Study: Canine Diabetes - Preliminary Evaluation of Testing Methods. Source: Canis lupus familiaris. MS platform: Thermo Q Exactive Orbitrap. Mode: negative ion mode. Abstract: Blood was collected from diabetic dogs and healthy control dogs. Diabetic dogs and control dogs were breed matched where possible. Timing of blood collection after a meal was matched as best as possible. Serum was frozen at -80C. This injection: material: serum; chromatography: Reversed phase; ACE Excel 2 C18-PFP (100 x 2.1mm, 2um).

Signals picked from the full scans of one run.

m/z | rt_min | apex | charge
146.9661 | 9.24 | 8.0e4 | -
512.2685 | 9.24 | 7.4e4 | 1
93.0075 | 9.25 | 1.1e5 | -
218.9789 | 9.26 | 2.2e5 | 1
88.9877 | 9.26 | 3.3e5 | -
92.0250 | 9.28 | 2.2e5 | -
310.9309 | 9.28 | 1.2e5 | -
145.0870 | 9.28 | 4.0e5 | 1
541.2652 | 9.29 | 2.0e5 | 1
344.6543 | 9.29 | 8.0e4 | 1
232.9946 | 9.30 | 5.0e5 | 1
660.3422 | 9.31 | 9.2e4 | 1
259.1185 | 9.32 | 9.9e4 | 1
88.9877 | 9.34 | 2.6e5 | -
248.9894 | 9.35 | 8.3e4 | 1
89.0424 | 9.35 | 7.6e4 | -
286.0729 | 9.35 | 2.2e5 | 1
179.0713 | 9.35 | 1.9e5 | 1
79.9564 | 9.36 | 8.4e4 | -
273.1705 | 9.36 | 8.4e4 | 1
243.1236 | 9.36 | 1.1e5 | 1
79.9564 | 9.37 | 1.3e5 | -
93.0075 | 9.38 | 1.1e5 | -
79.9565 | 9.39 | 1.6e5 | -
200.0925 | 9.39 | 8.1e4 | -
256.9657 | 9.39 | 2.4e5 | -
297.0047 | 9.39 | 1.7e5 | 1
328.9648 | 9.39 | 3.5e5 | 1
334.9816 | 9.39 | 2.4e5 | 1
421.0033 | 9.39 | 2.3e5 | 1
411.0729 | 9.39 | 9.1e4 | 1
396.9519 | 9.39 | 8.6e4 | -
267.9981 | 9.40 | 1.1e5 | -
258.9624 | 9.40 | 8.9e4 | -
514.2844 | 9.41 | 1.6e5 | 1
283.9846 | 9.41 | 1.1e5 | -
196.0074 | 9.42 | 1.3e5 | -
198.9364 | 9.42 | 1.0e5 | -
242.9433 | 9.42 | 5.9e5 | -
199.0970 | 9.43 | 1.9e5 | 1
197.0821 | 9.43 | 1.2e5 | -
158.9786 | 9.45 | 2.1e5 | -
214.1448 | 9.45 | 4.8e5 | 1
343.0855 | 9.46 | 9.8e4 | 1
228.9940 | 9.46 | 1.5e5 | -
93.0075 | 9.46 | 1.0e5 | -
88.0036 | 9.47 | 7.8e4 | -
182.9885 | 9.47 | 5.9e5 | 1
88.9877 | 9.48 | 2.3e5 | -
217.0174 | 9.49 | 1.7e5 | -
343.2124 | 9.50 | 2.6e5 | 1
227.0925 | 9.50 | 2.5e5 | 1
245.0486 | 9.50 | 1.2e5 | -
88.0036 | 9.50 | 9.0e4 | -
401.2098 | 9.50 | 1.9e5 | 1
178.9489 | 9.50 | 1.3e5 | -
411.2388 | 9.51 | 5.1e5 | 1
230.0855 | 9.51 | 1.7e5 | 1
385.1617 | 9.51 | 4.6e5 | 1
403.1608 | 9.54 | 2.4e5 | 1
201.0226 | 9.55 | 4.9e5 | 1
245.1392 | 9.55 | 1.2e5 | 1
245.0123 | 9.56 | 1.4e5 | 1
180.8996 | 9.56 | 1.1e5 | -
159.1026 | 9.56 | 1.0e5 | 1
199.0975 | 9.57 | 6.0e5 | 1
243.1236 | 9.57 | 1.3e5 | 1
93.0075 | 9.58 | 9.8e4 | -
225.0768 | 9.58 | 1.6e5 | 1
249.9848 | 9.59 | 1.0e5 | -
387.1660 | 9.59 | 1.3e5 | 1
93.0075 | 9.62 | 9.9e4 | -
227.0020 | 9.62 | 2.2e5 | 1
343.2125 | 9.64 | 1.1e5 | 1
179.0712 | 9.65 | 1.1e5 | 1
197.9631 | 9.66 | 8.7e4 | -
129.9758 | 9.68 | 1.4e5 | -
167.1294 | 9.69 | 1.3e5 | -
227.0902 | 9.69 | 7.6e4 | 1
159.1026 | 9.69 | 6.4e5 | 1
237.1131 | 9.69 | 1.5e5 | 1
93.0075 | 9.70 | 1.0e5 | -
422.1391 | 9.70 | 1.3e5 | 1
146.9661 | 9.71 | 8.4e4 | -
189.1132 | 9.72 | 8.3e4 | -
171.1027 | 9.73 | 8.9e4 | -
270.1169 | 9.73 | 8.0e4 | -
257.1393 | 9.73 | 7.5e4 | 1
313.0363 | 9.76 | 1.8e5 | 1
93.0075 | 9.78 | 1.0e5 | -
98.0244 | 9.79 | 7.7e4 | -
243.0330 | 9.83 | 1.4e5 | 1
119.9470 | 9.84 | 1.2e5 | -
343.0855 | 9.85 | 1.2e5 | 1
223.0951 | 9.85 | 1.6e5 | 1
106.0409 | 9.86 | 3.9e5 | 1
88.9877 | 9.86 | 2.8e5 | -
88.0036 | 9.86 | 8.1e4 | -
93.0075 | 9.88 | 1.0e5 | -
475.1948 | 9.88 | 4.7e5 | 1
424.1978 | 9.88 | 2.2e5 | 1
214.1448 | 9.89 | 1.9e5 | 1
151.0401 | 9.90 | 9.8e4 | 1
229.0620 | 9.90 | 9.3e4 | 1
215.0386 | 9.91 | 4.0e5 | 1
443.1560 | 9.92 | 1.2e5 | -
213.0228 | 9.92 | 4.8e5 | -
98.0244 | 9.92 | 7.5e4 | -
235.0951 | 9.93 | 1.6e5 | 1
343.2123 | 9.93 | 1.6e5 | 1
512.2686 | 9.94 | 1.1e5 | 1
258.9156 | 9.94 | 7.6e4 | -
192.9285 | 9.95 | 9.0e4 | -
226.0270 | 9.96 | 2.1e5 | 1
336.6568 | 9.96 | 1.1e5 | 2
134.0611 | 9.96 | 7.6e4 | -
347.1247 | 9.96 | 3.3e5 | -
209.0369 | 9.96 | 3.2e5 | 1
178.0509 | 9.96 | 2.4e5 | -
199.0078 | 9.96 | 1.8e5 | 1
305.0881 | 9.96 | 1.5e5 | 1
241.1080 | 9.96 | 1.4e5 | 1
277.0242 | 9.96 | 1.3e5 | 1
257.1394 | 9.96 | 9.5e4 | 1
199.0975 | 9.96 | 9.2e4 | 1
146.9234 | 9.97 | 9.1e4 | -
140.0433 | 9.97 | 4.5e5 | -
239.0903 | 9.98 | 2.0e5 | 1
582.2713 | 9.98 | 1.4e5 | 1
214.1446 | 9.99 | 5.1e5 | 1
255.1601 | 9.99 | 8.5e4 | -
495.2709 | 9.99 | 8.1e4 | -
225.0026 | 9.99 | 1.4e5 | -
674.3219 | 9.99 | 8.0e4 | -
88.9876 | 10.00 | 5.9e5 | -
106.0409 | 10.00 | 5.2e5 | -
817.3928 | 10.00 | 1.8e5 | 1
206.3549 | 10.00 | 1.7e5 | -
280.6100 | 10.00 | 1.5e5 | -
205.7325 | 10.00 | 1.2e5 | -
339.0814 | 10.00 | 1.2e5 | -
279.6226 | 10.00 | 9.8e4 | -
145.0517 | 10.00 | 9.3e4 | -
98.9955 | 10.00 | 7.4e4 | -
326.1246 | 10.00 | 5.0e5 | 1
526.1156 | 10.00 | 7.8e4 | -
107.0496 | 10.00 | 4.5e5 | 1
886.3362 | 10.00 | 3.4e5 | 1
645.1975 | 10.00 | 3.2e5 | 1
222.1133 | 10.00 | 3.1e5 | 1
376.1067 | 10.00 | 1.6e5 | -
651.1410 | 10.00 | 9.4e4 | 1
661.1702 | 10.00 | 7.9e4 | -
405.9916 | 10.01 | 4.4e5 | 1
378.0952 | 10.01 | 3.6e5 | 1
164.8362 | 10.01 | 3.2e5 | -
880.3191 | 10.01 | 2.7e5 | 1
651.2155 | 10.01 | 1.2e5 | -
367.2127 | 10.01 | 1.0e5 | -
193.0901 | 10.01 | 9.3e4 | -
309.0076 | 10.01 | 8.0e4 | -
228.1602 | 10.01 | 4.9e5 | 1
213.1129 | 10.01 | 2.9e5 | -
364.1637 | 10.01 | 1.0e5 | -
400.0775 | 10.01 | 1.0e5 | -
713.1844 | 10.01 | 8.2e4 | -
426.0493 | 10.01 | 1.5e5 | -
155.0714 | 10.01 | 7.4e4 | -
416.0938 | 10.02 | 4.5e5 | 1
365.0962 | 10.02 | 2.2e5 | 1
340.0745 | 10.02 | 2.2e5 | -
478.0642 | 10.02 | 1.4e5 | 1
173.1182 | 10.02 | 5.2e5 | 1
400.0485 | 10.02 | 8.5e4 | -
319.1296 | 10.03 | 5.1e5 | 1
239.0921 | 10.03 | 3.6e5 | 1
180.9730 | 10.04 | 3.9e5 | -
211.0972 | 10.04 | 9.2e4 | -
152.9786 | 10.04 | 8.1e4 | -
269.1394 | 10.04 | 7.5e4 | -
232.1011 | 10.05 | 2.2e5 | 1
158.9785 | 10.05 | 1.9e5 | -
93.0075 | 10.05 | 1.1e5 | -
347.2437 | 10.06 | 2.9e5 | 1
122.0362 | 10.06 | 7.9e4 | -
106.0409 | 10.07 | 3.4e5 | 1
88.9877 | 10.07 | 3.1e5 | -
405.1917 | 10.07 | 4.3e5 | 1
395.1628 | 10.07 | 3.1e5 | 1
146.9611 | 10.07 | 1.8e5 | -
175.9594 | 10.07 | 1.6e5 | -
473.1791 | 10.07 | 1.3e5 | 1
422.1819 | 10.07 | 7.7e4 | 1
178.0509 | 10.08 | 1.1e5 | -
415.1973 | 10.08 | 1.4e5 | 1
253.0175 | 10.08 | 3.0e5 | 1
357.1013 | 10.08 | 3.0e5 | 1
213.1132 | 10.10 | 1.6e5 | 1
276.1272 | 10.10 | 7.4e4 | 1
164.9272 | 10.10 | 5.4e5 | -
